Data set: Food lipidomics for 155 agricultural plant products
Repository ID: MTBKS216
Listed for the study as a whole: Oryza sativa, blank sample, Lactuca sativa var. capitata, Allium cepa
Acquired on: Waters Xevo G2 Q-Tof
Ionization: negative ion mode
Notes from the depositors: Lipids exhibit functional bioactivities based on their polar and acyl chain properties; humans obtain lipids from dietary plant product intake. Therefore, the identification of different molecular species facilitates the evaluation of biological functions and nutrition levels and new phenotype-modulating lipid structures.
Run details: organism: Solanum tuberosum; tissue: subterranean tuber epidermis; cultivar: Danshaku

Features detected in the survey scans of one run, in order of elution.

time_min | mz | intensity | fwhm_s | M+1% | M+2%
13.59 | 189.862 | 3.2e2 | 2 | - | -
13.59 | 143.867 | 2.4e2 | 2 | - | -
13.59 | 146.940 | 1.5e2 | 2 | - | -
13.59 | 184.919 | 1.2e2 | 3 | - | -
13.60 | 109.040 | 5.1e2 | 11 | - | -
13.60 | 234.760 | 1.8e2 | 2 | - | -
13.60 | 107.026 | 1.4e2 | 1 | - | -
13.60 | 136.865 | 3.6e2 | 2 | - | -
13.60 | 137.007 | 1.4e2 | 2 | - | -
13.61 | 219.848 | 4.1e2 | 2 | - | -
13.61 | 210.951 | 2.7e2 | 2 | - | -
13.61 | 106.039 | 1.9e2 | 2 | - | -
13.62 | 322.721 | 2.4e2 | 2 | - | -
13.62 | 170.880 | 1.6e2 | 3 | - | -
13.63 | 132.870 | 5.3e2 | 3 | - | -
13.63 | 136.052 | 1.6e2 | 2 | - | -
13.63 | 142.880 | 1.6e2 | 2 | - | -
13.65 | 182.920 | 4.7e2 | 3 | - | -
13.65 | 278.736 | 2.9e2 | 2 | - | -
13.65 | 232.766 | 2.6e2 | 3 | - | -
13.65 | 189.855 | 2.6e2 | 3 | - | -
13.65 | 195.809 | 1.5e2 | 2 | - | -
13.65 | 132.866 | 5.5e2 | 2 | - | -
13.65 | 219.844 | 4.4e2 | 2 | - | -
13.65 | 214.877 | 3.1e2 | 2 | - | -
13.65 | 168.889 | 2.4e2 | 5 | - | -
13.65 | 134.036 | 1.7e2 | 4 | - | -
13.65 | 252.998 | 1.6e2 | 3 | - | -
13.66 | 162.837 | 4.7e2 | 1 | - | -
13.66 | 197.805 | 2.3e2 | 3 | - | -
13.66 | 166.904 | 1.5e2 | 2 | - | -
13.67 | 180.924 | 4.2e2 | 4 | - | -
13.67 | 109.043 | 3.7e2 | 4 | - | -
13.67 | 144.881 | 2.3e2 | 2 | - | -
13.70 | 109.041 | 3.8e2 | 2 | - | -
13.70 | 134.036 | 1.9e2 | 2 | - | -
13.71 | 197.808 | 3.5e2 | 2 | - | -
13.71 | 160.841 | 2.6e2 | 4 | - | -
13.71 | 274.744 | 1.1e2 | 2 | - | -
13.71 | 230.767 | 1.2e2 | 2 | - | -
13.72 | 276.741 | 2.8e2 | 1 | - | -
13.73 | 162.839 | 4.2e2 | 3 | - | -
13.73 | 324.710 | 1.9e2 | 2 | - | -
13.73 | 243.900 | 1.5e2 | 2 | - | -
13.73 | 142.884 | 1.2e2 | 2 | - | -
13.73 | 136.859 | 5.1e2 | 2 | - | -
13.74 | 178.976 | 1.9e2 | 2 | - | -
13.74 | 132.866 | 5.1e2 | 3 | - | -
13.74 | 219.847 | 2.6e2 | 2 | - | -
13.74 | 137.004 | 1.3e2 | 2 | - | -
13.74 | 322.713 | 3.5e2 | 4 | - | -
13.75 | 182.922 | 4.8e2 | 2 | - | -
13.75 | 144.884 | 2.0e2 | 2 | - | -
13.75 | 195.916 | 1.2e2 | 3 | - | -
13.76 | 219.843 | 3.0e2 | 2 | - | -
13.76 | 189.861 | 1.8e2 | 1 | - | -
13.77 | 137.010 | 3.1e2 | 2 | - | -
13.77 | 160.837 | 2.7e2 | 2 | - | -
13.77 | 146.964 | 1.8e2 | 1 | - | -
13.77 | 168.885 | 3.7e2 | 3 | - | -
13.78 | 109.040 | 4.7e2 | 7 | - | -
13.78 | 210.950 | 3.4e2 | 7 | - | -
13.78 | 107.023 | 2.0e2 | 3 | - | -
13.78 | 178.983 | 1.6e2 | 2 | - | -
13.78 | 102.948 | 2.3e2 | 4 | - | -
13.79 | 180.923 | 5.1e2 | 4 | - | -
13.79 | 322.714 | 2.8e2 | 2 | - | -
13.79 | 206.976 | 1.3e2 | 2 | - | -
13.79 | 163.909 | 1.2e2 | 3 | - | -
13.80 | 180.835 | 3.8e2 | 2 | - | -
13.80 | 276.741 | 2.5e2 | 2 | - | -
13.80 | 195.809 | 2.4e2 | 1 | - | -
13.80 | 136.863 | 1.7e2 | 2 | - | -
13.80 | 221.841 | 3.2e2 | 3 | - | -
13.80 | 278.743 | 1.9e2 | 2 | - | -
13.80 | 182.927 | 1.3e2 | 1 | - | -
13.81 | 189.857 | 2.6e2 | 1 | - | -
13.82 | 234.760 | 2.9e2 | 3 | - | -
13.82 | 216.879 | 1.8e2 | 1 | - | -
13.82 | 141.869 | 2.9e2 | 10 | - | -
13.82 | 162.837 | 1.8e2 | 2 | - | -
13.83 | 182.922 | 4.8e2 | 2 | - | -
13.83 | 203.938 | 1.2e2 | 2 | - | -
13.83 | 206.973 | 2.4e2 | 1 | - | -
13.83 | 223.837 | 1.4e2 | 3 | - | -
13.83 | 130.038 | 1.3e2 | 1 | - | -
13.84 | 122.033 | 1.4e2 | 2 | - | -
13.84 | 100.936 | 1.3e2 | 2 | - | -
13.84 | 136.859 | 2.2e2 | 1 | - | -
13.84 | 146.963 | 1.3e2 | 2 | - | -
13.86 | 320.714 | 3.3e2 | 4 | - | -
13.86 | 162.842 | 2.4e2 | 2 | - | -
13.86 | 214.880 | 2.0e2 | 2 | - | -
13.86 | 219.844 | 4.7e2 | 5 | - | -
13.86 | 134.033 | 1.5e2 | 1 | - | -
13.87 | 164.836 | 2.0e2 | 3 | - | -
13.87 | 199.807 | 1.6e2 | 3 | - | -
13.87 | 189.860 | 2.8e2 | 3 | - | -
13.87 | 141.862 | 2.7e2 | 3 | - | -
13.87 | 170.878 | 1.2e2 | 3 | - | -
13.87 | 182.954 | 1.1e2 | 2 | - | -
13.87 | 136.861 | 3.6e2 | 2 | - | -
13.87 | 197.805 | 2.9e2 | 6 | - | -
13.87 | 166.904 | 2.2e2 | 2 | - | -
13.87 | 143.866 | 2.0e2 | 1 | - | -
13.87 | 341.048 | 1.7e2 | 2 | - | -
13.88 | 140.026 | 1.4e2 | 2 | - | -
13.88 | 162.838 | 2.1e2 | 2 | - | -
13.89 | 168.890 | 2.1e2 | 2 | - | -
13.89 | 276.737 | 3.5e2 | 2 | - | -
13.89 | 278.739 | 2.1e2 | 5 | - | -
13.90 | 221.841 | 4.8e2 | 5 | - | -
13.90 | 210.951 | 3.3e2 | 2 | - | -
13.90 | 144.882 | 2.0e2 | 6 | - | -
13.90 | 142.882 | 1.8e2 | 5 | - | -
13.91 | 109.038 | 3.2e2 | 1 | - | -
13.91 | 136.862 | 4.2e2 | 1 | - | -
13.91 | 160.842 | 2.9e2 | 3 | - | -
13.91 | 174.953 | 1.7e2 | 2 | - | -
13.92 | 122.034 | 2.0e2 | 2 | - | -
13.92 | 243.897 | 1.7e2 | 2 | - | -
13.92 | 109.041 | 3.9e2 | 1 | - | -
13.92 | 130.038 | 1.1e2 | 2 | - | -
13.93 | 214.877 | 5.0e2 | 2 | - | -
13.93 | 341.053 | 2.1e2 | 3 | - | -
13.93 | 106.041 | 1.5e2 | 3 | - | -
13.93 | 143.864 | 1.5e2 | 1 | - | -
13.94 | 109.037 | 3.8e2 | 2 | - | -
13.94 | 189.858 | 2.9e2 | 2 | - | -
13.94 | 168.906 | 1.4e2 | 2 | - | -
13.94 | 276.742 | 3.9e2 | 2 | - | -
13.94 | 322.718 | 3.2e2 | 5 | - | -
13.95 | 109.043 | 5.0e2 | 2 | - | -
13.96 | 195.809 | 3.1e2 | 1 | - | -
13.97 | 144.878 | 2.4e2 | 1 | - | -
13.97 | 107.024 | 1.3e2 | 1 | - | -
13.97 | 180.921 | 4.1e2 | 4 | - | -
13.97 | 143.866 | 1.2e2 | 3 | - | -
13.98 | 174.960 | 1.5e2 | 1 | - | -
13.98 | 324.712 | 1.4e2 | 3 | - | -
14.00 | 160.842 | 3.7e2 | 2 | - | -
14.00 | 257.819 | 1.4e2 | 2 | - | -
14.00 | 197.810 | 3.5e2 | 4 | - | -
14.01 | 136.862 | 2.0e2 | 3 | - | -
14.01 | 214.879 | 1.7e2 | 2 | - | -
14.01 | 219.846 | 4.5e2 | 4 | - | -
14.01 | 123.057 | 1.8e2 | 2 | - | -
14.01 | 125.037 | 1.1e2 | 1 | - | -
14.02 | 221.841 | 3.7e2 | 3 | - | -
14.02 | 157.054 | 1.6e2 | 1 | - | -
14.02 | 109.035 | 1.5e2 | 2 | - | -
14.03 | 134.037 | 1.7e2 | 3 | - | -
14.03 | 106.041 | 1.6e2 | 2 | - | -
14.03 | 234.760 | 1.4e2 | 1 | - | -
14.03 | 195.903 | 1.7e2 | 2 | - | -
14.04 | 160.845 | 2.5e2 | 3 | - | -
14.04 | 195.811 | 2.5e2 | 3 | - | -
14.05 | 199.803 | 2.1e2 | 2 | - | -
14.06 | 182.919 | 3.7e2 | 1 | - | -
14.06 | 132.867 | 4.7e2 | 3 | - | -
14.06 | 134.032 | 2.2e2 | 1 | - | -
14.06 | 144.882 | 3.7e2 | 2 | - | -
14.06 | 168.883 | 2.1e2 | 3 | - | -
14.06 | 121.035 | 1.8e2 | 1 | - | -
14.07 | 136.857 | 2.3e2 | 3 | - | -
14.08 | 174.956 | 2.3e2 | 1 | - | -
14.08 | 195.807 | 1.3e2 | 2 | - | -
14.08 | 320.721 | 3.1e2 | 3 | - | -
14.08 | 232.763 | 2.6e2 | 3 | - | -
14.08 | 122.893 | 2.5e2 | 3 | - | -
14.08 | 160.838 | 1.9e2 | 3 | - | -
14.09 | 276.740 | 3.2e2 | 3 | - | -
14.09 | 143.864 | 2.2e2 | 2 | - | -
14.10 | 210.947 | 4.8e2 | 1 | - | -
14.10 | 107.028 | 3.7e2 | 1 | - | -
14.10 | 324.716 | 1.2e2 | 2 | - | -
14.10 | 230.772 | 1.1e2 | 2 | - | -
14.11 | 189.855 | 1.5e2 | 2 | - | -
14.11 | 278.739 | 1.5e2 | 2 | - | -
14.11 | 322.712 | 4.0e2 | 3 | - | -
14.11 | 106.038 | 2.0e2 | 3 | - | -
14.11 | 355.080 | 1.1e2 | 2 | - | -
14.11 | 118.007 | 1.3e2 | 1 | - | -
14.13 | 278.742 | 1.2e2 | 1 | - | -
14.13 | 116.021 | 1.9e2 | 2 | - | -
14.13 | 143.867 | 1.3e2 | 3 | - | -
14.14 | 134.867 | 3.6e2 | 2 | - | -
14.14 | 182.918 | 2.4e2 | 2 | - | -
14.15 | 180.835 | 4.5e2 | 2 | - | -
14.15 | 136.864 | 1.4e2 | 2 | - | -
14.15 | 187.867 | 1.8e2 | 1 | - | -
14.16 | 219.847 | 4.2e2 | 3 | - | -
14.16 | 136.857 | 1.9e2 | 2 | - | -
14.16 | 107.024 | 1.5e2 | 1 | - | -
14.16 | 121.039 | 2.3e2 | 3 | - | -
14.16 | 221.841 | 4.8e2 | 3 | - | -
14.16 | 207.914 | 1.2e2 | 3 | - | -
14.17 | 134.034 | 1.3e2 | 4 | - | -
14.18 | 206.971 | 2.8e2 | 4 | - | -
14.18 | 210.950 | 2.7e2 | 6 | - | -
14.18 | 146.040 | 1.6e2 | 2 | - | -
14.18 | 109.038 | 4.4e2 | 2 | - | -
14.19 | 132.868 | 5.4e2 | 2 | - | -
14.19 | 278.743 | 2.0e2 | 1 | - | -
14.20 | 230.769 | 1.3e2 | 1 | - | -
14.20 | 263.892 | 1.1e2 | 1 | - | -
14.21 | 180.921 | 4.6e2 | 3 | - | -
14.21 | 320.716 | 3.8e2 | 3 | - | -
14.21 | 197.803 | 2.8e2 | 1 | - | -
14.21 | 221.846 | 3.6e2 | 2 | - | -
14.22 | 195.811 | 2.7e2 | 2 | - | -
14.23 | 180.925 | 3.1e2 | 2 | - | -
14.23 | 130.042 | 2.3e2 | 2 | - | -
14.23 | 134.867 | 3.1e2 | 1 | - | -
14.23 | 144.875 | 2.7e2 | 1 | - | -
14.23 | 210.951 | 4.2e2 | 3 | - | -
14.23 | 182.839 | 1.3e2 | 3 | - | -
14.23 | 256.951 | 1.2e2 | 1 | - | -
14.24 | 303.938 | 1.4e2 | 2 | - | -
14.25 | 168.982 | 1.7e2 | 1 | - | -
14.25 | 132.866 | 4.4e2 | 2 | - | -
14.25 | 143.864 | 1.8e2 | 2 | - | -
14.25 | 257.814 | 1.5e2 | 2 | - | -
14.26 | 189.863 | 2.8e2 | 2 | - | -
14.26 | 123.057 | 2.3e2 | 2 | - | -
14.26 | 168.889 | 3.8e2 | 2 | - | -
14.26 | 178.974 | 1.4e2 | 1 | - | -
14.26 | 195.807 | 3.8e2 | 3 | - | -
14.26 | 146.960 | 3.6e2 | 1 | - | -
14.26 | 276.738 | 2.2e2 | 2 | - | -
14.27 | 144.879 | 2.6e2 | 2 | - | -
14.27 | 136.862 | 1.8e2 | 4 | - | -
14.27 | 322.713 | 5.0e2 | 3 | - | -
14.27 | 189.858 | 3.1e2 | 1 | - | -
14.27 | 122.892 | 1.3e2 | 5 | - | -
14.28 | 320.715 | 4.4e2 | 2 | - | -
14.29 | 221.843 | 4.3e2 | 4 | - | -
14.29 | 219.840 | 2.8e2 | 2 | - | -
14.30 | 132.869 | 4.9e2 | 3 | - | -
14.30 | 182.919 | 3.0e2 | 5 | - | -
14.30 | 142.880 | 2.8e2 | 1 | - | -
14.30 | 144.882 | 2.8e2 | 3 | - | -
14.30 | 199.805 | 2.1e2 | 2 | - | -
14.31 | 145.051 | 4.1e2 | 2 | - | -
14.31 | 180.923 | 3.2e2 | 5 | - | -
14.31 | 322.720 | 2.9e2 | 1 | - | -
14.32 | 256.953 | 1.5e2 | 4 | - | -
14.33 | 187.862 | 4.6e2 | 3 | - | -
14.35 | 197.807 | 3.2e2 | 2 | - | -
14.35 | 141.865 | 2.5e2 | 3 | - | -
14.35 | 134.864 | 4.9e2 | 7 | - | -
14.35 | 107.026 | 1.8e2 | 3 | - | -
14.35 | 125.873 | 1.2e2 | 3 | - | -
14.36 | 189.857 | 5.6e2 | 1 | - | -
14.36 | 168.888 | 3.3e2 | 3 | - | -
14.36 | 106.040 | 2.3e2 | 2 | - | -
14.36 | 206.974 | 3.5e2 | 4 | - | -
14.36 | 221.837 | 2.5e2 | 2 | - | -
14.36 | 324.717 | 1.8e2 | 3 | - | -
14.37 | 303.942 | 1.1e2 | 3 | - | -
14.37 | 257.815 | 3.6e2 | 4 | - | -
14.37 | 214.880 | 1.2e2 | 2 | - | -
14.37 | 322.714 | 3.9e2 | 2 | - | -
14.37 | 143.863 | 2.9e2 | 1 | - | -
14.37 | 216.876 | 2.8e2 | 3 | - | -
14.37 | 134.035 | 2.1e2 | 1 | - | -
14.38 | 189.862 | 4.4e2 | 3 | - | -
14.38 | 178.976 | 1.6e2 | 4 | - | -
14.38 | 121.041 | 1.3e2 | 2 | - | -
14.38 | 136.865 | 2.1e2 | 3 | - | -
14.39 | 106.042 | 1.5e2 | 3 | - | -
14.39 | 341.043 | 2.0e2 | 2 | - | -
14.40 | 195.812 | 2.7e2 | 4 | - | -
14.40 | 178.982 | 2.6e2 | 2 | - | -
14.40 | 210.949 | 2.4e2 | 3 | - | -
14.40 | 297.870 | 1.6e2 | 2 | - | -
14.40 | 232.768 | 2.4e2 | 2 | - | -
14.40 | 256.957 | 2.4e2 | 1 | - | -
14.41 | 243.896 | 3.2e2 | 2 | - | -
14.41 | 341.052 | 2.3e2 | 1 | - | -
14.42 | 195.808 | 3.4e2 | 1 | - | -
14.42 | 141.868 | 3.1e2 | 2 | - | -
14.42 | 144.880 | 2.4e2 | 4 | - | -
14.43 | 142.883 | 3.1e2 | 1 | - | -
14.43 | 318.723 | 1.8e2 | 4 | - | -
14.43 | 322.713 | 3.0e2 | 1 | - | -
14.44 | 180.925 | 2.7e2 | 2 | - | -
14.44 | 197.807 | 2.6e2 | 4 | - | -
14.44 | 320.715 | 3.2e2 | 4 | - | -
14.44 | 143.864 | 2.1e2 | 2 | - | -
14.45 | 180.842 | 4.8e2 | 4 | - | -
14.46 | 178.977 | 3.6e2 | 1 | - | -
14.48 | 148.051 | 1.6e2 | 3 | - | -
